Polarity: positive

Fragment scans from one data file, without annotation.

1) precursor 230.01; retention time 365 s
[61.01, 21]; [62.02, 11]; [78.99, 80]; [88.02, 475]; [93.01, 28]; [119.99, 20]; [124.00, 18]; [124.98, 402]; [128.01, 14]; [128.98, 16]; [142.99, 1000]; [155.97, 15]; [156.95, 103]; [157.01, 25]; [158.97, 16]; [170.97, 575]; [197.98, 53]; [198.96, 869]; [230.01, 40]
